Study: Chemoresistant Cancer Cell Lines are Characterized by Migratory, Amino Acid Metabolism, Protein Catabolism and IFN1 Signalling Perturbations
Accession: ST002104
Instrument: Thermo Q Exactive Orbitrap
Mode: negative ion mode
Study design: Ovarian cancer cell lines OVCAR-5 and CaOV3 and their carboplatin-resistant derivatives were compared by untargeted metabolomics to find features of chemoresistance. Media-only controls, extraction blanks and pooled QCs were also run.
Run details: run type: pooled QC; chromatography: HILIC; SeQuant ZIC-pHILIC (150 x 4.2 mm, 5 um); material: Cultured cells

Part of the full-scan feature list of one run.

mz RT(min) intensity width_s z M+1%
218.563 8.45 5.8e5 15 - -
350.254 8.46 4.2e5 44 - -
87.008 8.48 3.3e6 6 - -
160.061 8.48 1.5e6 18 - -
672.437 8.48 7.2e5 12 1 38
205.812 8.48 4.9e5 49 - -
499.135 8.49 3.7e5 12 - -
189.034 8.51 1.3e6 18 - -
259.119 8.51 4.6e5 16 - -
439.214 8.52 7.4e5 9 - -
280.025 8.54 4.4e5 45 - -
203.814 8.55 4.3e5 64 - -
281.098 8.57 3.3e6 14 1 15
300.758 8.57 9.9e5 133 - -
240.085 8.57 4.3e5 13 - -
445.199 8.57 4.1e5 13 - -
222.097 8.58 4.5e5 15 - -
280.795 8.58 4.1e5 94 - -
146.082 8.60 4.3e5 16 - -
170.997 8.60 3.8e5 50 - -
88.040 8.61 5.7e5 24 - -
479.159 8.61 5.1e5 16 - -
294.799 8.61 3.8e5 5 - -
414.025 8.64 4.5e5 14 - -
353.096 8.66 1.3e6 15 - -
191.019 8.66 4.5e5 23 - -
243.080 8.67 5.6e5 14 - -
804.440 8.67 4.5e5 14 - -
175.549 8.67 4.3e5 12 - -
541.927 8.67 4.1e5 14 - -
307.141 8.67 3.7e5 14 - -
413.023 8.69 2.0e6 21 - -
196.072 8.69 1.4e6 15 - -
137.072 8.69 6.1e5 15 - -
325.042 8.69 3.7e5 15 - -
415.021 8.70 1.0e6 22 1 17
405.010 8.70 9.5e5 16 - -
407.007 8.70 7.5e5 18 - -
195.033 8.70 6.3e5 14 - -
369.033 8.70 6.0e5 15 - -
153.052 8.70 4.9e5 9 - -
721.142 8.70 4.5e5 15 - -
175.047 8.72 2.1e6 15 - -
117.034 8.72 1.0e6 13 - -
539.930 8.72 9.6e5 14 1 29
537.932 8.72 6.8e5 16 - -
326.124 8.72 6.6e5 37 - -
324.036 8.72 5.9e5 14 - -
257.871 8.72 4.3e5 15 - -
239.076 8.72 3.9e5 15 - -
263.098 8.72 3.7e5 14 - -
306.104 8.73 6.3e5 12 - -
414.097 8.73 4.2e5 15 - -
626.865 8.73 4.0e5 16 - -
273.124 8.75 1.0e6 15 - -
628.862 8.75 5.6e5 16 - -
373.083 8.76 9.4e5 23 - -
297.766 8.76 8.3e5 151 - -
803.437 8.76 5.6e5 17 - -
473.833 8.76 5.2e5 14 - -
188.062 8.76 4.1e5 15 - -
255.873 8.76 3.9e5 15 - -
274.800 8.78 3.4e6 146 - -
89.024 8.78 2.3e6 13 - -
278.797 8.78 2.2e6 144 - -
208.833 8.80 4.2e5 7 - -
117.055 8.81 5.4e5 14 - -
189.864 8.83 2.5e6 147 - -
144.030 8.86 1.2e6 15 - -
277.017 8.89 6.2e5 17 1 21
242.012 8.89 5.0e5 15 - -
204.838 8.90 7.7e5 145 - -
203.067 8.90 6.9e5 14 - -
205.852 8.92 5.8e5 145 - -
171.041 8.92 5.1e5 15 - -
133.050 8.92 4.0e5 43 - -
288.108 8.95 8.9e5 14 - -
147.066 8.98 3.8e5 24 - -
96.935 8.99 2.6e6 12 - -
235.840 8.99 4.9e5 15 - -
315.773 9.01 9.6e5 16 - -
206.836 9.01 8.1e5 160 - -
205.848 9.01 4.9e5 36 - -
194.045 9.01 4.5e5 12 - -
237.838 9.01 4.2e5 15 - -
305.728 9.01 4.0e5 28 - -
203.850 9.01 3.8e5 9 - -
408.701 9.01 3.8e5 16 - -
146.908 9.02 7.9e5 17 - -
296.099 9.02 5.5e5 15 - -
406.703 9.02 5.4e5 14 - -
303.730 9.02 5.1e5 34 - -
226.840 9.04 1.5e6 17 - -
319.769 9.04 6.7e5 15 - -
317.771 9.05 1.3e6 18 - -
137.908 9.05 4.9e5 15 - -
144.066 9.07 2.3e6 17 1 9
235.072 9.07 4.2e5 17 - -
96.935 9.08 3.1e6 13 - -
228.838 9.08 1.2e6 18 - -
98.933 9.10 1.4e6 37 - -
216.795 9.10 1.0e6 16 - -
159.887 9.10 6.7e5 20 - -
100.985 9.10 6.3e5 74 - -
161.884 9.11 5.3e5 16 - -
287.970 9.11 4.3e5 15 - -
205.866 9.11 3.8e5 13 - -
214.797 9.14 1.4e6 21 - -
212.800 9.14 1.0e6 22 - -
148.007 9.16 4.0e5 12 - -
202.072 9.19 3.7e5 12 - -
185.105 9.28 7.7e5 25 2 23
211.947 9.28 6.9e5 13 - -
205.812 9.30 5.7e5 59 - -
203.814 9.30 4.6e5 52 - -
294.730 9.30 3.8e5 14 - -
191.984 9.31 3.3e6 12 1 5
216.087 9.31 1.1e6 16 - -
190.018 9.31 1.0e6 12 - -
487.305 9.31 5.6e5 10 - -
309.846 9.31 5.4e5 17 - -
169.098 9.31 3.7e5 19 - -
618.352 9.33 1.8e6 16 1 38
142.051 9.33 1.8e6 15 - -
200.984 9.33 8.5e5 11 - -
287.032 9.33 6.5e5 10 - -
110.975 9.33 3.9e5 12 - -
209.949 9.34 9.4e5 13 - -
300.880 9.34 4.2e5 11 - -
563.310 9.36 5.5e5 15 1 32
144.975 9.37 4.4e5 46 - -
159.030 9.37 4.2e5 19 - -
278.948 9.43 5.3e5 13 - -
585.203 9.45 5.8e5 32 - -
135.045 9.45 5.0e5 15 - -
280.946 9.45 3.8e5 11 - -
196.028 9.46 4.2e5 15 - -
216.795 9.49 8.0e5 15 - -
212.800 9.49 7.8e5 13 - -
230.766 9.51 2.1e6 54 - -
103.040 9.51 1.2e6 33 - -
214.797 9.51 1.1e6 15 - -
587.200 9.51 7.5e5 21 1 42
89.014 9.51 4.3e5 4 - -
89.032 9.52 4.3e5 5 - -
232.763 9.54 3.3e6 53 - -
234.761 9.54 2.6e6 54 - -
199.072 9.54 5.5e5 18 - -
203.854 9.54 4.8e5 141 - -
201.057 9.54 3.7e5 15 - -
236.758 9.55 9.5e5 58 - -
318.723 9.55 6.9e5 55 - -
425.120 9.55 4.8e5 9 - -
340.960 9.57 3.7e5 10 - -
243.062 9.61 3.5e6 12 - -
404.130 9.61 6.3e5 10 - -
408.140 9.63 3.3e6 9 1 23
740.494 9.63 1.5e6 32 1 41
373.107 9.63 1.0e6 13 - -
391.069 9.63 5.5e5 12 - -
116.035 9.63 4.2e5 19 - -
306.057 9.64 2.4e6 13 1 17
915.594 9.64 1.6e6 24 1 61
515.326 9.64 1.5e6 59 1 24
246.002 9.64 8.6e5 15 - -
341.079 9.64 6.1e5 12 - -
354.898 9.64 4.0e5 12 - -
261.969 9.66 2.9e6 13 1 11
292.140 9.66 1.7e6 29 1 19
347.064 9.66 5.2e5 7 - -
441.832 9.66 5.2e5 15 - -
265.965 9.66 4.8e5 10 - -
247.991 9.66 4.3e5 11 - -
101.024 9.66 4.2e5 24 - -
439.835 9.66 3.8e5 14 - -
244.005 9.67 2.1e6 15 - -
345.066 9.67 7.5e5 9 - -
301.056 9.67 6.8e5 14 - -
329.150 9.67 4.3e5 7 - -
244.065 9.67 3.8e5 15 - -
352.900 9.69 9.4e5 12 - -
350.902 9.69 8.5e5 12 - -
165.069 9.69 6.2e5 5 - -
530.238 9.69 5.0e5 14 - -
171.066 9.69 4.8e5 27 - -
147.045 9.70 2.3e6 14 - -
138.860 9.70 5.5e5 24 - -
464.091 9.70 5.2e5 14 - -
358.076 9.70 4.0e5 6 - -
199.037 9.70 3.9e5 12 - -
188.056 9.72 1.1e6 14 - -
609.316 9.72 6.1e5 21 - -
128.019 9.72 6.0e5 3 - -
191.019 9.72 5.6e5 22 - -
492.594 9.72 3.7e5 10 - -
174.098 9.73 2.4e6 14 - -
355.035 9.73 7.6e5 13 - -
257.959 9.73 3.8e5 21 - -
483.176 9.75 1.4e6 12 - -
164.096 9.75 8.8e5 9 - -
